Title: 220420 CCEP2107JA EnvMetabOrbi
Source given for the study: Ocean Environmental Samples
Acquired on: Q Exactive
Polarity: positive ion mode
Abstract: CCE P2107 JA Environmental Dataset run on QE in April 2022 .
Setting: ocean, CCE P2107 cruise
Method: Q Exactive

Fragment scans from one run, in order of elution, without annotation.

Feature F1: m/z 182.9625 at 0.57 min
{"peaks": [[90.948, 6], [113.964, 100], [116.988, 5], [131.974, 23], [132.051, 2], [134.999, 36], [141.959, 22], [142.035, 4], [144.983, 5], [147.075, 4], [148.060, 18], [153.010, 11], [154.991, 2], [159.969, 12], [160.046, 5], [162.994, 27], [166.070, 14], [172.978, 16]]}

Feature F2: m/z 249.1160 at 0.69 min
{"peaks": [[127.075, 100], [203.118, 1], [231.113, 14], [231.147, 1]]}

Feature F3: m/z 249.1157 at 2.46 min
{"peaks": [[127.075, 100], [189.102, 1], [203.118, 2], [231.113, 11]]}

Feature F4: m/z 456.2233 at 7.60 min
{"peaks": [[104.107, 70], [184.073, 55], [241.123, 47], [283.133, 58], [301.144, 59], [311.128, 45], [315.160, 44], [329.138, 70], [343.154, 68], [347.149, 54], [361.165, 78], [379.175, 59], [389.159, 100], [393.194, 43], [403.170, 45], [407.172, 100], [421.184, 90], [439.201, 58]]}

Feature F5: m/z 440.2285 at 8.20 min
{"peaks": [[93.070, 42], [107.086, 47], [121.101, 41], [143.118, 84], [184.074, 49], [285.149, 59], [313.144, 65], [327.160, 58], [331.155, 42], [345.171, 86], [359.187, 42], [363.181, 46], [373.165, 77], [377.198, 42], [387.177, 52], [391.179, 100], [405.190, 98], [423.206, 56]]}

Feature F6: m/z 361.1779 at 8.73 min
{"peaks": [[107.086, 76], [109.101, 44], [121.101, 63], [165.091, 61], [179.107, 98], [203.143, 60], [205.122, 100], [217.159, 48], [221.154, 53], [233.117, 59], [235.170, 82], [249.149, 65], [251.127, 82], [261.185, 65], [267.160, 46], [279.197, 45], [301.180, 51], [343.154, 97]]}

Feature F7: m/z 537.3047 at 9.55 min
{"peaks": [[93.070, 35], [95.085, 33], [104.107, 42], [105.070, 27], [107.086, 38], [109.065, 24], [119.086, 32], [121.101, 35], [123.081, 25], [133.101, 28], [135.081, 28], [145.102, 29], [149.096, 27], [159.117, 30], [197.059, 24], [362.306, 28], [519.299, 49], [537.300, 100]]}

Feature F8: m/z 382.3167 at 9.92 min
{"peaks": [[89.060, 100], [95.086, 61], [107.086, 64], [109.101, 47], [119.086, 48], [121.101, 56], [133.086, 62], [133.101, 48], [135.081, 45], [145.102, 44], [226.181, 46], [229.159, 48], [239.148, 48], [311.140, 57], [315.195, 48], [329.150, 60], [333.169, 71], [333.207, 42]]}

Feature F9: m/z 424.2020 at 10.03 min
{"peaks": [[81.070, 64], [91.054, 56], [93.070, 73], [95.086, 61], [105.070, 64], [107.086, 85], [109.065, 48], [109.102, 67], [119.086, 100], [121.101, 67], [133.101, 70], [145.102, 62], [147.081, 79], [147.117, 50], [157.101, 51], [159.117, 51], [169.101, 50], [375.221, 64]]}
